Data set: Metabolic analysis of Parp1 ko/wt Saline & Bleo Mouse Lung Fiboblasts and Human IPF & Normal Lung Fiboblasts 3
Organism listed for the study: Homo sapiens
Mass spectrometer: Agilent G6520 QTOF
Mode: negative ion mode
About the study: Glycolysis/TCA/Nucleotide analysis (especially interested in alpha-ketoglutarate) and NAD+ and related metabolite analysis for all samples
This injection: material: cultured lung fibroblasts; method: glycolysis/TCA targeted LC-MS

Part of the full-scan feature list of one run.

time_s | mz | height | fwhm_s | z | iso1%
1772 | 757.979 | 4.9e2 | 29 | - | -
1773 | 314.907 | 7.3e2 | 23 | - | -
1773 | 209.066 | 7.1e2 | 10 | - | -
1773 | 279.229 | 6.2e2 | 11 | - | -
1774 | 195.035 | 5.2e2 | 6 | - | -
1774 | 223.017 | 4.8e2 | 9 | - | -
1774 | 423.091 | 4.7e2 | 8 | - | -
1775 | 233.924 | 7.8e2 | 18 | - | -
1775 | 257.925 | 7.2e2 | 31 | - | -
1775 | 311.907 | 4.9e2 | 5 | - | -
1775 | 150.933 | 4.8e2 | 19 | - | -
1775 | 192.068 | 4.6e2 | 12 | - | -
1776 | 271.086 | 5.8e2 | 15 | - | -
1776 | 796.027 | 4.7e2 | 11 | - | -
1777 | 263.051 | 1.0e3 | 13 | - | -
1777 | 209.067 | 6.7e2 | 34 | - | -
1777 | 176.986 | 6.5e2 | 15 | - | -
1777 | 314.903 | 5.2e2 | 13 | - | -
1778 | 884.001 | 5.9e2 | 58 | - | -
1778 | 313.906 | 5.7e2 | 24 | - | -
1778 | 340.998 | 5.1e2 | 13 | - | -
1778 | 152.932 | 4.9e2 | 6 | - | -
1778 | 250.036 | 4.6e2 | 8 | - | -
1779 | 312.909 | 1.0e3 | 24 | - | -
1780 | 199.170 | 8.2e2 | 57 | - | -
1780 | 274.054 | 6.8e2 | 11 | - | -
1780 | 351.220 | 4.9e2 | 47 | - | -
1781 | 269.245 | 6.7e2 | 13 | - | -
1781 | 270.939 | 4.9e2 | 42 | - | -
1781 | 151.053 | 4.9e2 | 8 | - | -
1781 | 339.028 | 4.8e2 | 26 | - | -
1782 | 325.184 | 1.0e3 | 68 | - | -
1782 | 150.936 | 6.1e2 | 22 | - | -
1782 | 603.958 | 5.8e2 | 26 | - | -
1782 | 305.023 | 5.0e2 | 9 | - | -
1784 | 1031.007 | 8.5e2 | 10 | - | -
1784 | 250.040 | 5.9e2 | 14 | - | -
1784 | 1006.985 | 4.6e2 | 12 | - | -
1785 | 234.924 | 7.8e2 | 17 | - | -
1785 | 225.080 | 6.1e2 | 23 | - | -
1785 | 171.100 | 5.8e2 | 34 | - | -
1785 | 253.019 | 4.7e2 | 13 | - | -
1786 | 417.068 | 6.8e2 | 8 | - | -
1786 | 423.085 | 6.5e2 | 15 | - | -
1786 | 485.135 | 6.2e2 | 36 | - | -
1787 | 265.149 | 9.7e2 | 79 | - | -
1788 | 174.956 | 1.1e3 | 34 | - | -
1788 | 312.172 | 6.3e2 | 91 | - | -
1788 | 608.105 | 5.8e2 | 38 | - | -
1788 | 257.235 | 5.5e2 | 10 | - | -
1788 | 449.100 | 4.7e2 | 16 | - | -
1789 | 325.015 | 8.6e2 | 54 | - | -
1789 | 259.923 | 5.5e2 | 25 | - | -
1789 | 92.928 | 5.4e2 | 20 | - | -
1790 | 292.889 | 5.1e2 | 47 | - | -
1790 | 211.062 | 4.9e2 | 25 | - | -
1790 | 146.023 | 4.7e2 | 11 | - | -
1790 | 303.232 | 4.7e2 | 7 | - | -
1790 | 968.992 | 4.6e2 | 8 | - | -
1790 | 250.980 | 4.6e2 | 12 | - | -
1791 | 263.053 | 1.1e3 | 38 | - | -
1791 | 603.965 | 5.7e2 | 7 | - | -
1791 | 195.034 | 5.1e2 | 17 | - | -
1792 | 265.147 | 8.4e2 | 26 | - | -
1792 | 257.239 | 6.4e2 | 8 | - | -
1792 | 130.089 | 5.6e2 | 16 | - | -
1794 | 274.051 | 7.5e2 | 9 | - | -
1794 | 423.090 | 5.6e2 | 7 | - | -
1795 | 129.091 | 6.7e2 | 71 | - | -
1795 | 417.074 | 6.5e2 | 13 | - | -
1795 | 269.247 | 5.4e2 | 9 | - | -
1796 | 271.155 | 8.1e2 | 55 | - | -
1796 | 152.934 | 5.1e2 | 16 | - | -
1796 | 236.175 | 5.1e2 | 12 | - | -
1797 | 121.032 | 9.2e2 | 24 | - | -
1797 | 177.041 | 8.7e2 | 45 | - | -
1797 | 339.028 | 5.6e2 | 5 | - | -
1797 | 249.975 | 4.8e2 | 13 | - | -
1798 | 357.932 | 4.9e2 | 10 | - | -
1799 | 234.921 | 8.8e2 | 22 | - | -
1799 | 272.886 | 5.8e2 | 16 | - | -
1799 | 150.932 | 5.4e2 | 25 | - | -
1800 | 276.933 | 5.4e2 | 37 | - | -
1801 | 316.065 | 5.6e2 | 15 | - | -
1801 | 608.107 | 5.2e2 | 6 | - | -
1802 | 233.924 | 5.5e2 | 17 | - | -
1802 | 183.001 | 4.7e2 | 9 | - | -
1802 | 142.021 | 4.6e2 | 20 | - | -
1803 | 177.037 | 6.2e2 | 8 | - | -
1803 | 331.916 | 4.9e2 | 9 | - | -
1803 | 1043.037 | 4.6e2 | 24 | - | -
1804 | 1007.991 | 8.2e2 | 25 | - | -
1804 | 469.944 | 5.6e2 | 38 | - | -
1804 | 339.027 | 4.9e2 | 5 | - | -
1804 | 352.855 | 4.6e2 | 9 | - | -
1805 | 999.020 | 6.3e2 | 34 | - | -
1805 | 155.945 | 5.6e2 | 23 | - | -
1806 | 288.907 | 1.1e3 | 6 | - | -
1806 | 1036.053 | 4.7e2 | 10 | - | -
1807 | 262.066 | 5.8e2 | 10 | - | -
1807 | 287.909 | 5.5e2 | 77 | - | -
1808 | 174.989 | 8.7e2 | 21 | - | -
1808 | 176.986 | 7.4e2 | 32 | - | -
1808 | 257.237 | 5.4e2 | 20 | - | -
1808 | 257.923 | 5.2e2 | 19 | - | -
1808 | 286.102 | 4.9e2 | 19 | - | -
1810 | 174.955 | 1.1e3 | 23 | - | -
1810 | 435.082 | 1.0e3 | 98 | - | -
1810 | 136.891 | 6.5e2 | 36 | - | -
1810 | 223.018 | 5.5e2 | 6 | - | -
1810 | 725.513 | 5.3e2 | 19 | - | -
1811 | 177.041 | 6.9e2 | 13 | - | -
1812 | 288.910 | 1.1e3 | 9 | - | -
1812 | 271.087 | 8.6e2 | 20 | - | -
1812 | 255.824 | 5.4e2 | 11 | - | -
1813 | 757.980 | 5.9e2 | 30 | - | -
1813 | 347.010 | 5.0e2 | 45 | - | -
1813 | 1080.011 | 5.0e2 | 62 | - | -
1813 | 380.990 | 4.9e2 | 9 | - | -
1814 | 259.920 | 4.7e2 | 12 | - | -
1814 | 345.086 | 4.7e2 | 8 | - | -
1815 | 305.021 | 8.0e2 | 23 | - | -
1815 | 211.065 | 6.5e2 | 14 | - | -
1815 | 151.053 | 5.9e2 | 15 | - | -
1815 | 183.005 | 5.9e2 | 30 | - | -
1815 | 280.976 | 5.1e2 | 17 | - | -
1816 | 314.904 | 7.4e2 | 32 | - | -
1817 | 262.059 | 4.9e2 | 9 | - | -
1818 | 271.084 | 6.6e2 | 21 | - | -
1818 | 150.935 | 4.8e2 | 17 | - | -
1819 | 1005.008 | 4.9e2 | 30 | - | -
1820 | 423.086 | 5.9e2 | 38 | - | -
1821 | 265.146 | 8.7e2 | 41 | - | -
1821 | 299.003 | 8.0e2 | 57 | - | -
1822 | 288.907 | 1.1e3 | 10 | - | -
1822 | 351.218 | 5.3e2 | 6 | - | -
1823 | 211.063 | 5.9e2 | 22 | - | -
1824 | 897.016 | 1.1e3 | 10 | - | -
1824 | 935.962 | 1.1e3 | 5 | - | -
1824 | 693.970 | 1.0e3 | 19 | - | -
1824 | 305.016 | 1.0e3 | 25 | - | -
1824 | 603.957 | 8.9e2 | 19 | - | -
1824 | 969.002 | 8.8e2 | 24 | - | -
1824 | 223.018 | 8.6e2 | 12 | - | -
1824 | 1034.989 | 8.4e2 | 202 | - | -
1824 | 387.020 | 8.4e2 | 8 | - | -
1824 | 1090.036 | 8.2e2 | 6 | - | -
1824 | 960.980 | 7.6e2 | 11 | - | -
1824 | 345.006 | 7.5e2 | 10 | - | -
1824 | 796.018 | 7.4e2 | 42 | - | -
1824 | 262.064 | 7.2e2 | 28 | - | -
1824 | 785.971 | 6.9e2 | 8 | - | -
1824 | 201.035 | 5.9e2 | 8 | - | -
1824 | 909.048 | 5.3e2 | 10 | - | -
1824 | 1036.066 | 5.2e2 | 24 | - | -
1824 | 1063.022 | 5.1e2 | 35 | - | -
1824 | 1010.019 | 5.1e2 | 13 | - | -
1824 | 593.978 | 5.0e2 | 35 | - | -
1824 | 882.014 | 4.7e2 | 14 | - | -
1825 | 279.233 | 6.7e2 | 13 | - | -
1825 | 242.175 | 5.2e2 | 13 | - | -
1825 | 297.241 | 4.9e2 | 5 | - | -
1826 | 150.932 | 6.5e2 | 30 | - | -
1826 | 332.913 | 5.7e2 | 5 | - | -
1826 | 303.229 | 4.9e2 | 13 | - | -
1827 | 174.987 | 7.8e2 | 16 | - | -
1827 | 339.021 | 5.4e2 | 12 | - | -
1827 | 257.239 | 4.7e2 | 12 | - | -
1827 | 481.959 | 4.6e2 | 16 | - | -
1828 | 223.023 | 5.9e2 | 8 | - | -
1828 | 286.103 | 4.6e2 | 7 | - | -
1829 | 121.030 | 1.0e3 | 8 | - | -
1829 | 292.891 | 5.4e2 | 6 | - | -
1829 | 187.096 | 5.4e2 | 7 | - | -
1829 | 351.221 | 4.8e2 | 7 | - | -
1831 | 1005.010 | 4.9e2 | 14 | - | -
1832 | 249.973 | 7.0e2 | 49 | - | -
1832 | 234.920 | 6.7e2 | 8 | - | -
1832 | 271.088 | 5.0e2 | 5 | - | -
1832 | 236.174 | 4.6e2 | 9 | - | -
1833 | 897.017 | 9.4e2 | 20 | - | -
1833 | 417.072 | 8.6e2 | 26 | - | -
1833 | 1177.235 | 5.8e2 | 6 | - | -
1833 | 158.082 | 5.7e2 | 10 | - | -
1833 | 305.244 | 5.4e2 | 9 | - | -
1833 | 709.937 | 4.8e2 | 16 | - | -
1833 | 444.968 | 4.7e2 | 39 | - | -
1834 | 1010.024 | 4.9e2 | 12 | - | -
1835 | 174.954 | 1.1e3 | 37 | - | -
1835 | 263.054 | 9.0e2 | 10 | - | -
1835 | 312.170 | 4.8e2 | 22 | - | -
1837 | 325.183 | 7.7e2 | 19 | - | -
1837 | 274.049 | 7.0e2 | 42 | - | -
1837 | 233.927 | 4.6e2 | 5 | - | -
1838 | 325.018 | 8.7e2 | 38 | - | -
1838 | 828.985 | 5.7e2 | 78 | - | -
1838 | 92.927 | 5.6e2 | 30 | - | -
1838 | 250.042 | 5.4e2 | 17 | - | -
1838 | 481.961 | 4.8e2 | 5 | - | -
1839 | 796.020 | 7.1e2 | 46 | - | -
